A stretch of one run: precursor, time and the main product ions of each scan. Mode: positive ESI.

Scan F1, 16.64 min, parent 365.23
strong (>30%): 347.0990
medium (5-30%): 293.0745 319.0181 329.2489 346.1588
weak (<5%): 187.1107 203.0489 229.2134 248.0157 255.1476 273.1885 279.2506 297.3101 311.2322 315.1676 332.4020 333.2524

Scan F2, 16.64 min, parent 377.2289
strong (>30%): 307.1716 359.2256
medium (5-30%): 206.9496 229.2289 261.0693 279.1016 302.1998 317.9957 321.0263 331.2305 340.8473 341.3746 344.9343 358.1714 360.3251
weak (<5%): 267.1042 295.1363 303.2996 305.2420 316.0913 319.2726 340.2725

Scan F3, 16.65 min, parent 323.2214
strong (>30%): 273.1008 305.1110
medium (5-30%): 166.8460 187.0046 213.2128 231.1190 235.0738 237.1352 249.0850 268.2463 277.2128 287.1169 291.2812 295.3593
weak (<5%): 145.1757 148.9663 223.1371 255.1816 269.3114 279.1846

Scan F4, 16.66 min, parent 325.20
strong (>30%): 268.1246 269.1417 307.1647
medium (5-30%): 136.9018 153.1266 205.1481 221.0662 251.1787 261.1556 279.0765 281.0923 289.1436
weak (<5%): 97.0066 125.0588 170.9258 212.1431 212.9540 249.2079 265.1664 267.1320

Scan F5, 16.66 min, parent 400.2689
strong (>30%): 279.1670 297.1727 301.2198 315.2972 319.0729 329.1428 347.1734 365.0044 381.9247 382.9955
medium (5-30%): 143.0805 173.1968 216.9153 221.0694 223.1491 261.1151 311.2938 326.1783 354.2272 355.1187 364.0739 391.1851

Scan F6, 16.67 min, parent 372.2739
strong (>30%): 281.2496 302.2442 310.0859 320.1600 338.0320 355.0855
medium (5-30%): 171.0860 201.1419 238.9035 261.2812 263.1501 290.2038 299.1640 301.2581 309.1024 315.1256 327.0217 328.2571 337.0748 345.1489 354.0947 364.1932

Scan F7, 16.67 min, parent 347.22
strong (>30%): 255.0914 329.1930
medium (5-30%): 129.0593 171.0316 203.0517 213.1692 227.0071 231.0483 237.1031 245.0398 273.1907 279.1433 289.1194 297.2218 311.1470 315.1402
weak (<5%): 185.0807 186.9462 205.0853 283.1153 291.1466 293.0782

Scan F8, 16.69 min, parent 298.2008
strong (>30%): 227.1662 245.1493 263.0947 280.1314
medium (5-30%): 131.0386 143.1477 145.0230 152.9385 170.8803 175.1078 179.1570 184.9969 193.0854 199.1107 209.1371 211.0457 221.1183 251.0950 256.8502 279.2328 281.1750
weak (<5%): 121.0076

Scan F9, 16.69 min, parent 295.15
strong (>30%): 261.0836 277.1056
medium (5-30%): 128.9765 134.9848 136.0829 161.0520 163.1279 165.1398 171.0979 177.0986 181.0204 185.2058 189.0449 221.0346 225.1698 235.1672 243.1046 245.1668 249.0233 258.9996 263.2346 278.2028

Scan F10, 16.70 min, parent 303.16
strong (>30%): 261.8947 285.0317
medium (5-30%): 117.0248 146.0001 158.9906 163.0373 189.1411 214.9874 218.2245 232.9898 242.9988 248.9545 257.0138 259.8286 261.0421 265.2350 267.0286 271.0326 284.2601
weak (<5%): 207.0341 229.2702 230.9545

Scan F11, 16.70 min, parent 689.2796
strong (>30%): 341.0407 371.1822 499.1638 579.1172 597.1473
medium (5-30%): 230.8949 273.0995 339.1787 342.1934 372.1999 455.3345 481.1148 500.1385 527.2827 565.1923 580.1642 598.0649 657.2101 671.0803 672.2188
weak (<5%): 401.1364 529.3169

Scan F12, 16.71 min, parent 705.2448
strong (>30%): 357.0333 358.0031
medium (5-30%): 264.8365 614.1379 656.2740 674.2144
weak (<5%): 266.1017 355.1847 608.1333 636.1432

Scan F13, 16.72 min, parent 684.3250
strong (>30%): 538.9448 618.8365 622.3322 667.7980 668.6750
medium (5-30%): 316.3119 319.2764 483.1374 527.4944 538.0422 539.5106 543.9156 609.5360 624.0377 632.7771 654.4974 677.4615
weak (<5%): 430.4555 621.1959 641.6364

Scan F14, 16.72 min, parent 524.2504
strong (>30%): 183.1410 315.2309 443.2905 444.1978 460.3194 461.1652 496.2847 506.1950 514.6861 515.3924
medium (5-30%): 166.9281 187.2205 253.0626 305.1266 310.0829 353.3866 375.1827 428.8463 455.2852 488.9120 506.9265 507.7027

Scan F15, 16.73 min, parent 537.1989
strong (>30%): 173.0908 183.1004 218.9242 220.1178 310.9252 312.0712 328.9976 492.4803 519.5452 520.1226 521.1490
medium (5-30%): 221.0721 237.0108 237.7269 238.2871 330.2563 445.8824 458.5500 477.4206 491.0072 506.1407 509.9106

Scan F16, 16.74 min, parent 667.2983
strong (>30%): 210.0670 270.9341 301.2377 317.3031 548.3152 554.9771 601.2277 624.4832 633.0875
medium (5-30%): 293.9998 300.0534 302.7220 307.1292 343.1937 381.3689 391.0247 407.2476 451.1103 454.9626 513.4504 637.2596 650.4012

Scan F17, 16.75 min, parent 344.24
strong (>30%): 299.0807 309.1421 326.0331
medium (5-30%): 203.0521 221.8781 225.2745 254.9837 262.1498 269.1889 277.9849 281.0894 284.1585 287.9855 319.3079 320.6950
weak (<5%): 163.1474 170.8421 257.1322 266.0735 290.2668 295.1711 298.2316

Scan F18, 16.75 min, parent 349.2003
strong (>30%): 313.1404 331.0758
medium (5-30%): 299.1264 317.1189
weak (<5%): 285.1147 295.2249 303.1159

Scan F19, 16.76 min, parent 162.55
strong (>30%): 134.9735
medium (5-30%): 106.9977 119.0163 120.0163 122.0012
weak (<5%): 117.0985 139.9361 141.9071 159.8087

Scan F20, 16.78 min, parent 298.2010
strong (>30%): 263.1521 281.2784
medium (5-30%): 147.0275 156.9629 185.0414 195.1924 197.1192 199.2074 207.2337 211.1372 215.1550 221.0896 225.1878 227.1200 229.1882 239.1794 243.1931 253.1329 257.0252 271.1328
weak (<5%): 154.9386 183.2004

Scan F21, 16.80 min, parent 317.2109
strong (>30%): 299.1759
medium (5-30%): 203.0755 205.1019 229.1627 253.2187 263.2365 281.2856
weak (<5%): 168.8964 183.0790 185.1335 209.0706 211.1234 215.1874 245.1216 247.0663 257.0700 271.1823

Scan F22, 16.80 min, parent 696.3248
strong (>30%): 343.1178 356.9319 552.5295 638.2621 641.5895 657.9195 664.4787 668.2175 677.4319
medium (5-30%): 209.2028 237.2844 245.0360 325.2483 336.8632 448.2833 476.3642 485.1141 563.1070 565.3774 675.9821 678.1083 678.7195

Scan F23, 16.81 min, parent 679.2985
strong (>30%): 661.3556
medium (5-30%): 325.0687 361.3719 391.0703 458.3011 479.1721 483.1769 485.4253 499.3997 513.3635 542.0333 586.4037 609.3199 615.5324 618.3665 621.3098 628.3474 632.8553 641.1602 643.4094 659.9781 662.3062

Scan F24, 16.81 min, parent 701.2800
strong (>30%): 341.0882 383.1740 591.2047 683.0939
medium (5-30%): 285.1030 365.0439 457.2784 493.3568 511.0326 555.2631 573.1161 588.6130 608.8421 609.4171 665.4319
weak (<5%): 211.1358 347.0238 401.2864 467.1123 475.1303 511.6702 626.9705

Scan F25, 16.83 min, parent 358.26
strong (>30%): 152.9850 225.0410 273.1421 291.1843 305.1994 309.1759 322.9839 340.0320 340.9003
medium (5-30%): 121.1042 175.0097 207.0319 210.9970 230.2538 255.0943 283.3384 287.0098 295.0094 315.1378 330.4091
weak (<5%): 197.1754 281.3344

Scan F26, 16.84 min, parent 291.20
strong (>30%): 97.9661 148.9770 273.1346
medium (5-30%): 109.0566 137.1130 159.1149 163.1757 175.1512 194.9295 196.8918 205.1468 213.0709 217.1369 227.1129 231.0545 233.1166 237.2896 255.1740
weak (<5%): 173.0671 235.1671 245.0337 249.1935

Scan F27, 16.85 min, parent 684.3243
strong (>30%): 267.1162 536.9797 665.7786 666.5660
medium (5-30%): 205.0521 237.1099 263.3159 281.0270 288.1675 357.9341 380.4560 400.0834 400.8596 403.0266 431.8671 473.1121 520.3643 530.4684 548.2473 585.2511 586.1421 647.5001

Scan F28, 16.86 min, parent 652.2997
strong (>30%): 299.2221 495.1472 617.1952 634.5461
medium (5-30%): 195.2438 243.3037 289.3544 317.2496 347.2207 365.3995 407.1444 478.5177 481.0641 492.9178 507.4494 579.4744 593.6716 597.2206 615.7887 616.5094 619.5942 633.5573

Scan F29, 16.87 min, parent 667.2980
strong (>30%): 283.0898 345.2856 353.0825 511.0900 587.0465 619.2021 631.8407 649.1951
medium (5-30%): 233.0754 236.9562 265.2899 342.9533 351.3683 379.2538 401.9608 416.1735 441.2919 487.4504 515.0035 539.2876 613.7806 637.4720

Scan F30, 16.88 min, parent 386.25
strong (>30%): 175.0667 255.1717 317.0090 333.0950 350.0956 368.2539
medium (5-30%): 131.0917 134.9749 179.1949 183.0561 201.1945 219.1442 224.9239 227.1302 235.1707 237.1938 299.1052 314.2951 323.2993 335.0511 358.7881 369.1087

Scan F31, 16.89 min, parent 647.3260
strong (>30%): 333.2501 361.2367 390.9323 575.5255 611.0933 615.2528 629.2662 638.3052
medium (5-30%): 208.9538 246.2466 254.7520 298.9561 305.0465 338.7321 383.0876 409.2543 423.2652 492.5106 571.5126 574.0494 587.2881 603.6641

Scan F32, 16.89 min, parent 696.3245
strong (>30%): 344.9074 362.2156 411.1683 457.8468 625.1611 629.4016 638.0756 644.2375 660.9507 662.0134 679.5272
medium (5-30%): 245.1383 254.9727 382.7946 391.1264 394.4167 455.0000 457.3036 483.0833 537.2098 542.3052 585.2117

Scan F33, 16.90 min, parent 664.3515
strong (>30%): 466.9951 629.2153 646.5806
medium (5-30%): 225.1427 237.9070 306.9987 393.2149 477.3878 495.3446 528.2577 546.3060 551.5538 552.2277 570.9730 582.8104 584.4096 607.3813 608.1485 620.1740 644.2326 645.4963 646.0350

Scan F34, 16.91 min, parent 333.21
strong (>30%): 315.1136
medium (5-30%): 196.9545 201.0252 235.0614 237.0794 279.2363 287.0605 297.2022 301.1138 333.2076
weak (<5%): 131.1589 137.0508 154.9427 160.9665 179.1737 205.1013 219.0690 251.1702 269.0599 273.1191 315.9837

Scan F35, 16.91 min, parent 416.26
strong (>30%): 317.2243 363.1341 368.8142 399.0630
medium (5-30%): 160.9412 181.0302 201.1444 214.9957 217.0411 298.9677 302.7554 335.2354 345.0255 353.2538 366.9164 367.8260 371.2836 380.9664 385.2308 387.3382 397.2156 397.9523

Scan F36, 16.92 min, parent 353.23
strong (>30%): 317.1188 335.0719
medium (5-30%): 281.1560 290.3165 299.1857 320.8607 344.2379
weak (<5%): 287.2938 293.0530 309.2140 318.1740

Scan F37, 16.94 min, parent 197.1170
strong (>30%): 135.0344 178.9879
medium (5-30%): 160.9963
weak (<5%): 106.9679

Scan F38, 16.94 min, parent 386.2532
strong (>30%): 369.0672
medium (5-30%): 205.9427 222.9912 259.0244 268.2009 273.1587 275.2586 289.0478 306.1543 313.2271 314.9653 317.1180 318.1217 324.0942 325.3765 333.9331 341.0089 347.6767 351.1693 358.1345 359.4266 370.3217

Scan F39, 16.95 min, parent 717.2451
strong (>30%): 357.0338
medium (5-30%): 264.9654 354.8098 374.7072 607.0878 673.2530 681.4495 699.0628
weak (<5%): 247.0002 625.2259 647.3228

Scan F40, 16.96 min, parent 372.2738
strong (>30%): 236.9574 301.1421 319.0563
medium (5-30%): 183.1340 201.1418 219.1473 259.0741 283.0525 309.2716 336.9793 354.2516
weak (<5%): 265.1823 355.0900

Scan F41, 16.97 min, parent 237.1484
strong (>30%): 219.0894
medium (5-30%): 156.9112 158.9514 173.1254 177.0442 181.0471 183.1071 191.1485 192.1891 195.0213 201.0124 209.1967
weak (<5%): 117.1352 135.0558 139.1723 148.9322 153.0454 163.0597

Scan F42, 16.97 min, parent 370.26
strong (>30%): 299.1870 317.2227 335.1701
medium (5-30%): 201.2136 245.2488 258.9229 263.1896 271.3311 273.2025 280.1477 281.0997 289.0226 321.1440 324.1078 324.8726 327.9791 334.2922 336.2842 342.8630 352.1314 353.1574 361.0940

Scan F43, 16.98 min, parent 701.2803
strong (>30%): 383.1718 384.1601 512.2737 592.2451 610.3343
medium (5-30%): 338.3328 340.9782 342.0740 366.2482 381.1717 385.2392 456.3114 468.4195 492.3735 493.2828 522.3035 574.4759 593.8106 642.6655 683.5204 684.0765
weak (<5%): 322.1712

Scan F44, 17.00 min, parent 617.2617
strong (>30%): 299.1771 317.0758 371.0544 507.0088 557.3678 599.0610
medium (5-30%): 247.1525 278.9722 363.1697 393.1527 425.4305 437.0801 463.4887 471.0877 507.5726 525.3721 530.4735 563.5728 571.9834 581.0634 588.6597 608.8060

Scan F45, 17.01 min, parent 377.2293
strong (>30%): 212.1009 264.0800 359.2051
medium (5-30%): 117.9996 232.1405 259.1027 265.2157 308.1606 341.1677 358.1848
weak (<5%): 166.0926 195.0400 277.2431 306.2448 330.7594 360.3385

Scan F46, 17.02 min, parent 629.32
strong (>30%): 213.1101 237.2207 253.3028 273.2275 303.3367 305.2462 407.1992 413.3565 431.1463 433.9066 467.1337 611.1972
medium (5-30%): 219.1678 243.1837 347.1577 371.3623 405.9616 448.9486 449.4859 495.3192 517.2186 537.1148

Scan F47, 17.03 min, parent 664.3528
strong (>30%): 468.1378 485.8309 629.0071 630.3990 646.4697 647.8365
medium (5-30%): 306.3174 369.3047 394.3410 467.2966 468.8124 472.4760 489.4101 500.2512 528.9766 539.0484 565.1298 579.5884 619.3268 620.0201 633.4264 647.0721

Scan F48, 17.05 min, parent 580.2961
strong (>30%): 345.0614 363.0493 448.9695 516.9590 534.9644
medium (5-30%): 240.7965 258.9636 276.9546 326.8595 430.9775 448.4255 562.1732 563.6169
weak (<5%): 190.9892 276.1370 412.8584 462.3907 477.1950 503.3949 533.3484 544.1950

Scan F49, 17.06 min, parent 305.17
strong (>30%): 273.1457 287.1225
medium (5-30%): 128.9196 131.0243 143.0606 159.1895 163.1037 168.9901 171.0795 174.9790 185.1151 187.1710 189.0421 195.0717 203.1918 212.9826 217.2177 231.1534 244.7333 249.1182 255.2975 269.2919

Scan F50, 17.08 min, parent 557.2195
strong (>30%): 281.0699 299.0501 367.0814 385.1501 453.1456 471.1035
medium (5-30%): 195.0851 212.9459 368.1523
weak (<5%): 472.0655

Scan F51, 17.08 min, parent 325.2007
strong (>30%): 307.1991
medium (5-30%): 151.0098 153.0251 268.1230 269.1331 289.1958 325.1976
weak (<5%): 279.1653

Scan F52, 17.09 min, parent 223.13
strong (>30%): 176.9759 205.0361
medium (5-30%): 148.9737 159.0181 187.0874
weak (<5%): 163.1704 169.1131 181.0880 191.1005

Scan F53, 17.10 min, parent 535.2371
strong (>30%): 448.9500
medium (5-30%): 258.8563 276.7854 345.0420 362.9537 431.0147 516.6699 517.1785
weak (<5%): 241.0553 497.1172 507.2903 513.9419 535.2419

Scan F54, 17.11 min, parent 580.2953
strong (>30%): 345.0683 362.9889 431.0155 449.0401 449.9684 534.9130
medium (5-30%): 240.7314 258.9973 276.9977 326.7617 345.9316 363.9300 432.0794 516.9533 517.9412 535.9072
weak (<5%): 259.9964 545.0547 563.4252

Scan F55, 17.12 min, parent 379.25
strong (>30%): 343.1864 361.2138
medium (5-30%): 220.9482 223.1989 289.1425 307.2288 310.3778 325.2213 338.1378 370.2593
weak (<5%): 147.1546 179.0464 209.0650 247.2461 265.1342 290.1628 291.1057 292.8269 303.1484 311.2454 362.1897

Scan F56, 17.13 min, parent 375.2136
strong (>30%): 357.1274
medium (5-30%): 245.1340 247.1568 259.0939 267.2271 301.3218 305.1477 329.0663 339.1801 358.1720
weak (<5%): 203.1251 229.0256 235.1452 287.0142 303.2799 307.0998 311.1642 312.9478 315.0929 325.1473 334.0089 366.2483

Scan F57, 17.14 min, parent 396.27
strong (>30%): 315.1418 325.2075 333.1716 338.2208 350.1826 378.1256 379.0362
medium (5-30%): 129.0597 157.1881 197.2521 224.9855 260.1581 297.1182 300.8181 306.2059 343.1125 350.9243 353.1704 360.0375 361.0776 379.6530 386.9156

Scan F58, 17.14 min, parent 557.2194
strong (>30%): 281.0363 299.1055 367.1268 385.1728 453.2349 471.1630
medium (5-30%): 194.9849 212.9911 282.0303 368.1149 386.1649 454.1930 472.1414 539.9951 541.1566
weak (<5%): 300.1328 452.6908 460.3134 539.3937

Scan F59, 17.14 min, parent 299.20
strong (>30%): 263.1784 281.1277
medium (5-30%): 156.9901 183.1330 185.0351 197.1182 199.0483 211.0747 221.0687 225.1719 229.1258 237.1906 239.1315 253.0767 257.1796 271.0856
weak (<5%): 129.0569 170.9976 195.1929 213.0086 214.9276 243.0322

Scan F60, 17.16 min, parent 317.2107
strong (>30%): 299.1571
medium (5-30%): 187.0385 197.0707 203.1748 229.1515 253.1725 263.2189 281.2159
weak (<5%): 185.0361 205.0809 211.0920 215.0765 239.2938 271.1629

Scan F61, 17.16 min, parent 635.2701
strong (>30%): 351.1993 409.4576 482.2918 617.1469
medium (5-30%): 187.1977 227.0906 239.2037 255.2582 323.2079 330.0938 365.3102 372.9106 381.4025 391.3151 465.4733 521.4072 525.2901 555.2026 581.2440 584.1978 589.0574 616.2041

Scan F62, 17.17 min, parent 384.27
strong (>30%): 261.0697 313.1251 320.7848 331.1776 339.2120 348.9011 366.1274 367.1161
medium (5-30%): 149.1093 205.1085 211.2412 213.0864 267.3170 284.9789 303.3013 305.2326 314.0887 317.2120 322.9944 326.0918 334.0331 370.2026

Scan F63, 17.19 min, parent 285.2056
strong (>30%): 249.1114 267.0336
medium (5-30%): 255.0507
weak (<5%): 112.9672 231.2141

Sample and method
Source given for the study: sea water
MS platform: TSQ Vantage (Thermo Scientific)
Setting: coastal bay, surface water
Material: surface seawater
Method: reverse phase LC, TSQ Vantage SRM, ESI
Dataset: MetaboLights MTBLS293 - GNPS Metabolites from surface seawater collected in Narragansett Bay
Keywords: sea water
